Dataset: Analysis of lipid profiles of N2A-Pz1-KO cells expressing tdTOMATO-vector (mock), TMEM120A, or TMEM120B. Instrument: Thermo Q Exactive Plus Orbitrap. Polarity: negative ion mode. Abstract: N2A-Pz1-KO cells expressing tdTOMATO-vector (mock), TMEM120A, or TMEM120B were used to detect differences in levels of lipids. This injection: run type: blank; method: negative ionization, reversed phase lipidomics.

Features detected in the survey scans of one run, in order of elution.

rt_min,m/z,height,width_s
16.49,402.9907,2.0e4,12
16.50,285.0832,2.7e4,34
16.50,202.9399,2.5e4,6
16.50,379.2523,2.0e4,13
16.51,429.0540,7.3e4,4
16.51,475.0305,3.0e4,56
16.51,694.9583,2.5e4,35
16.51,371.1241,2.2e4,4
16.51,760.8025,2.1e4,13
16.52,253.1446,3.0e4,4
16.52,489.1904,2.5e4,55
16.52,605.6238,2.3e4,13
16.52,429.1541,2.3e4,11
16.52,396.3928,2.0e4,5
16.53,209.0796,2.6e4,26
16.53,259.1187,2.6e4,113
16.53,259.0643,2.2e4,26
16.53,432.8384,2.0e4,23
16.54,283.2281,2.5e4,119
16.54,299.1865,2.3e4,5
16.54,428.3383,2.2e4,21
16.54,541.3383,2.1e4,23
16.54,213.0151,2.1e4,3
16.54,491.0698,2.1e4,15
16.54,624.9196,6.2e4,171
16.54,241.1083,4.9e4,91
16.54,445.0636,3.6e4,48
16.54,319.8644,3.4e4,20
16.54,309.1723,2.4e4,18
16.54,201.9410,2.2e4,8
16.54,207.0123,2.2e4,9
16.55,486.8978,8.1e4,251
16.55,429.0540,7.1e4,5
16.55,355.1116,2.2e4,15
16.56,405.3011,6.1e4,151
16.56,217.1082,2.6e4,7
16.56,223.1341,2.6e4,89
16.56,571.9908,2.3e4,3
16.56,255.1035,2.1e4,92
16.56,241.9868,2.1e4,19
